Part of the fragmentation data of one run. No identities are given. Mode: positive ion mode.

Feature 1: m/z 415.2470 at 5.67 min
strong (>30%): 119.0853 120.0888
medium (5-30%): 107.0832 131.0818 133.0692 159.0832 164.9472 316.0846 337.9078 415.2451

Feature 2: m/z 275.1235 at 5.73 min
strong (>30%): 131.0004 133.0969 147.0306 149.0122 156.0364
medium (5-30%): 150.0336 177.0067 179.0671 191.0235 217.9770

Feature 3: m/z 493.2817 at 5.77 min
strong (>30%): 184.0717
medium (5-30%): 123.0823 133.0991 136.1284 145.1020 153.0913 171.1124 254.1216 312.2677 349.1167

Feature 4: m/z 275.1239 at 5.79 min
strong (>30%): 105.0673 112.9910 131.0006 147.0306 156.0346 185.0127 191.0235
medium (5-30%): 117.0690 149.0120 251.0376

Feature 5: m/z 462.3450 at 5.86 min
strong (>30%): 104.1068 132.1024 462.3415
medium (5-30%): 177.0240 185.1309 192.0726 251.0755 322.0171 405.2241 434.2870

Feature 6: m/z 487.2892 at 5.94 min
strong (>30%): 487.2879
medium (5-30%): 203.0536
weak (<5%): 156.0359 184.0721 216.0665 217.0967 217.1905 266.9315 282.2812 295.0962

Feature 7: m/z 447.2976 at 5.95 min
strong (>30%): 97.0323 101.0313 156.0334 233.1498 285.2409
medium (5-30%): 109.0353 123.1189 179.9128 236.1497 359.2596

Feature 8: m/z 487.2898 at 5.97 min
strong (>30%): 487.2868
medium (5-30%): 104.1068 175.1450 191.1472 203.0453 216.0562 235.0984 259.0787 261.0848 357.3041

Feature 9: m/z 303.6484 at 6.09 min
strong (>30%): 104.1045 112.9898 119.0841 124.9984 130.9999 159.1195 184.0741 240.0999
medium (5-30%): 91.0540 180.9560

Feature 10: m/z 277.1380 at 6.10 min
strong (>30%): 147.0290 149.0127 156.0352
medium (5-30%): 108.0112 112.9899 121.0971 131.0031 158.9967 179.1050 217.0440

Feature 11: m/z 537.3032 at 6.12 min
strong (>30%): 537.3028
medium (5-30%): 104.1089 228.0634 347.1306 382.6881 386.9513 433.3137 435.4623 452.2789 535.2846

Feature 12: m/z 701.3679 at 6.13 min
strong (>30%): 299.1530 359.1777 701.3652
medium (5-30%): 129.0912 323.9203 373.2440 478.0599 479.3139 638.2595 641.3401

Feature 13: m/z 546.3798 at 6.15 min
strong (>30%): 546.3780
medium (5-30%): 100.1151 124.0094 159.0083 184.0726 288.0818 363.1663 485.3276 496.3501 525.2640

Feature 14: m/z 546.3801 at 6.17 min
strong (>30%): 184.0730 546.3796
medium (5-30%): 54.8919 185.0723 205.0807 236.1490 279.2019 327.1731 340.0952 394.8752

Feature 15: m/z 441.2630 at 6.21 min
strong (>30%): 441.2608
medium (5-30%): 113.0598 131.0844 156.0411 171.1180 173.0816 173.1339 184.0717 188.1496 331.1062

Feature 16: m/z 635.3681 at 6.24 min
strong (>30%): 361.1931 369.2037 371.2193 372.2220
medium (5-30%): 113.0553 209.0701 265.1783 385.6799 530.8113 559.1723

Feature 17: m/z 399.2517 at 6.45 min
strong (>30%): 109.1011 144.1031 145.1047 145.1255 166.0790 341.2676
medium (5-30%): 137.1312 246.9527 275.1285 280.1122

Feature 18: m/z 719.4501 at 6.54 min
strong (>30%): 371.2206
medium (5-30%): 111.0750 184.0722 185.0690 186.0809 193.0479 372.2223 507.1337 547.2367 717.3721

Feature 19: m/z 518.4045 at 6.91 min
strong (>30%): 104.1059 518.4045
medium (5-30%): 184.0697 339.1817 342.3079 373.2354 443.2786 457.1923 461.0385 471.7184

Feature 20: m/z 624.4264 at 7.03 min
strong (>30%): 184.0723
medium (5-30%): 74.0254 104.1066 185.0689 238.0799 400.2579 445.3182 565.1526 569.3196 624.4232

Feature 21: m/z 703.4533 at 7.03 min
strong (>30%): 184.0768 327.1887 399.2470
medium (5-30%): 194.1157 324.1460 355.2364 373.2362 400.2541 413.6813 431.2861

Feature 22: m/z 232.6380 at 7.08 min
strong (>30%): 175.0875 193.0969
medium (5-30%): 93.0693 102.8700 133.1017 137.9810 138.9998 145.1001 148.0612 221.1267

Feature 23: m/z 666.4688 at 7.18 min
strong (>30%): 184.0733 664.4510
medium (5-30%): 101.8773 158.9680 299.2026 331.9101 335.2614 410.2402 506.8518 663.4659

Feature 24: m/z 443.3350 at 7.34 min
strong (>30%): 443.3343
medium (5-30%): 185.0799 197.0419 209.0703 264.1166 264.8966 275.0971 280.2289 320.2027 380.8841

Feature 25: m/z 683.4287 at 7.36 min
strong (>30%): 184.0821 353.2074 354.2111
medium (5-30%): 185.0742 226.9526 243.9409 262.9306 283.0674 401.2602 419.3083

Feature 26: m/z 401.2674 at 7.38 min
strong (>30%): 399.3061
medium (5-30%): 129.0178 139.0041 172.0039 178.0249 195.1187 202.0681 290.8918 316.1128 333.1542

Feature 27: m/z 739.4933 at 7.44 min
strong (>30%): 381.2389 382.2440 401.2604
medium (5-30%): 104.1049 184.0686 291.1607 357.2321 402.2645 472.3898 736.5054

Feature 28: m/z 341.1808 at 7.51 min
strong (>30%): 205.0566 341.1763
medium (5-30%): 112.9919 147.1165 155.1471 161.0953 169.1010 195.0383 223.0642 251.0840

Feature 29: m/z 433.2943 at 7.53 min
strong (>30%): 415.2830 433.2908
medium (5-30%): 140.9939 191.0784 195.1659 229.1160 236.0818 361.2715 401.2082 416.2922

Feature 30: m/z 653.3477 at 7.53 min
strong (>30%): 575.3076 576.3286 635.3362 653.3412
medium (5-30%): 117.0727 533.3357 549.3298 561.2886 591.3409 636.3450

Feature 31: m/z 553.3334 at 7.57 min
strong (>30%): 119.0837 145.0990 157.1005 169.0994 181.0990 187.0697 189.0565 194.1173 211.1457 223.1459

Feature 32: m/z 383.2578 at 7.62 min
strong (>30%): 107.9739 109.1018 121.0861 138.1375 147.0988 159.1185 160.1092 161.0978 167.1425 181.1079

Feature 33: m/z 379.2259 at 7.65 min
strong (>30%): 179.1435 377.3051
medium (5-30%): 117.0642 144.9943 165.1314 180.1449 180.8963 241.9338 281.0789 307.1652

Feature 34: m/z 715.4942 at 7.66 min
strong (>30%): 184.0740 355.2242 356.2311
medium (5-30%): 158.9704 378.3386 379.2221 383.2552 384.2527 405.3008 517.7473

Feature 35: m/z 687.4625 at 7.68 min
strong (>30%): 184.0743 355.2225 356.2225 378.3195
medium (5-30%): 107.9652 126.0898 219.1295 385.2409 543.4283 628.4141

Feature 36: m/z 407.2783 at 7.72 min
strong (>30%): 295.1496 407.2748
medium (5-30%): 184.0706 221.2061 222.9885 241.1573 281.1683 295.1903 296.1558 389.1973

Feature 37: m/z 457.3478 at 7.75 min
strong (>30%): 457.3507
medium (5-30%): 180.9850 263.1540 350.7148 356.2675 395.2483 396.2698 397.2410 400.2652 412.3030

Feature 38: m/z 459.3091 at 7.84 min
strong (>30%): 457.3524
medium (5-30%): 149.0314 342.9207 358.1781 383.2222 395.2719 403.2648 409.2777 441.2967 442.3003

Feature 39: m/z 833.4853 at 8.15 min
strong (>30%): 184.0731 833.4793
medium (5-30%): 185.0744 383.2529 515.2639 591.4279 675.4694 812.5649 830.5961 831.5925

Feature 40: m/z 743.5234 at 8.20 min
strong (>30%): 383.2533
medium (5-30%): 158.9655 200.9486 226.9555 253.1871 264.0746 361.2578 368.8969 384.2572 500.9325

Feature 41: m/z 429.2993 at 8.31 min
strong (>30%): 302.2077 313.1982 390.3065 411.2859 429.2955
medium (5-30%): 165.0851 301.0878 317.1325 389.2958 427.3289

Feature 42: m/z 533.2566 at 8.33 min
strong (>30%): 515.2428 516.2505 533.2544
medium (5-30%): 149.1063 202.0340 279.1400 280.9183 331.2280 428.8917 517.2463

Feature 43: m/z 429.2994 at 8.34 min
strong (>30%): 158.9637 411.2833 412.2876
medium (5-30%): 124.9994 161.0947 184.0815 297.1292 315.1574 397.2587 405.2074

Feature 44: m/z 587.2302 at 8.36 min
strong (>30%): 587.2245
medium (5-30%): 158.9629 164.9217 193.0893 246.1651 467.2306 484.2324 511.1964 527.2136 552.2713

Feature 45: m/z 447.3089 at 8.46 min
strong (>30%): 415.2817 416.2765 447.3094
medium (5-30%): 149.0801 158.9581 180.9636 383.2582 384.2592 386.2839 417.2940

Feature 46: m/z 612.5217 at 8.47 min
strong (>30%): 297.2048 612.5197
medium (5-30%): 165.1368 195.1761 226.9562 239.2343 257.2454 298.2064 463.3636 609.3096

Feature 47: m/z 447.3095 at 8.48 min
strong (>30%): 415.2817 447.3095
medium (5-30%): 123.0785 137.0220 148.1268 361.2720 377.2349 383.2545 416.2921 445.2607

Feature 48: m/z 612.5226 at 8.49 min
strong (>30%): 612.5200
medium (5-30%): 109.1008 123.0454 177.1606 249.0719 297.2042 298.2078 356.2902 494.1727 527.2150

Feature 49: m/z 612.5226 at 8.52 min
strong (>30%): 297.2070 612.5195
medium (5-30%): 107.9659 123.1205 233.0774 267.1174 269.1738 298.2084 412.0207 459.1713

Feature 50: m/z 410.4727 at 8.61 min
strong (>30%): 410.4708
medium (5-30%): 149.0286 150.1339 179.1445 184.0751 186.2168 197.0778 212.0530 275.0950 303.1149

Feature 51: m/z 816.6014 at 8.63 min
strong (>30%): 184.0741 761.4705 816.5952
medium (5-30%): 226.9507 267.1193 363.1581 637.4661 638.4810 762.4888 798.5906

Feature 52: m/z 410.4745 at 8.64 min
strong (>30%): 410.4705
medium (5-30%): 113.0593 150.1293 158.1876 184.0710 186.2101 239.1308 323.1858 372.7858 383.2209

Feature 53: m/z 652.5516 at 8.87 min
strong (>30%): 652.5542
medium (5-30%): 149.1335 174.9506 225.1135 242.9410 294.9427 309.2141 396.3173 650.5190 650.5748

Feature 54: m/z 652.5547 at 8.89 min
strong (>30%): 652.5565
medium (5-30%): 145.0451 162.9196 207.1742 208.1826 226.9505 310.2187 413.2617 650.5449 650.9385

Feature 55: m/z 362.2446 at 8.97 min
strong (>30%): 362.2394
medium (5-30%): 104.9634 122.9699 123.0768 158.9603 179.1392 223.1045 226.9556 323.2256 342.2458

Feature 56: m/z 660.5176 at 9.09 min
strong (>30%): 500.4822 518.4889 519.4937
medium (5-30%): 262.2507 263.2593 280.2639 501.4831 520.4999 598.4591 599.4838

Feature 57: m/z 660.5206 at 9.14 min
strong (>30%): 262.2497 500.4805 518.4905 519.4961
medium (5-30%): 263.2481 294.9352 429.2921 501.4845 520.4933 599.4706

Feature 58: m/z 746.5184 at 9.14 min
strong (>30%): 184.0714 336.9218 746.5212
medium (5-30%): 200.9760 385.6915 404.9122 456.8229 500.4866 547.4505 639.4915

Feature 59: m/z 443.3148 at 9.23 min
strong (>30%): 411.2843 443.3120
medium (5-30%): 150.1290 184.0741 224.0898 246.8526 356.9998 389.3131 413.3083 441.3492

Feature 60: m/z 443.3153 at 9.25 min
strong (>30%): 411.2870 443.3122
medium (5-30%): 123.1157 137.0985 289.0623 306.1580 389.3071 412.2932 413.3097 414.2950

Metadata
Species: Acropora yongei
Acquired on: maXis
Preparation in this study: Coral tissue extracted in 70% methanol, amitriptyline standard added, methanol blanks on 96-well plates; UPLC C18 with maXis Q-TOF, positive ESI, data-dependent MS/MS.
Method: C18 UPLC, positive ESI, maXis Q-TOF
Material: coral tissue extract
Extract: 70% methanol
Study: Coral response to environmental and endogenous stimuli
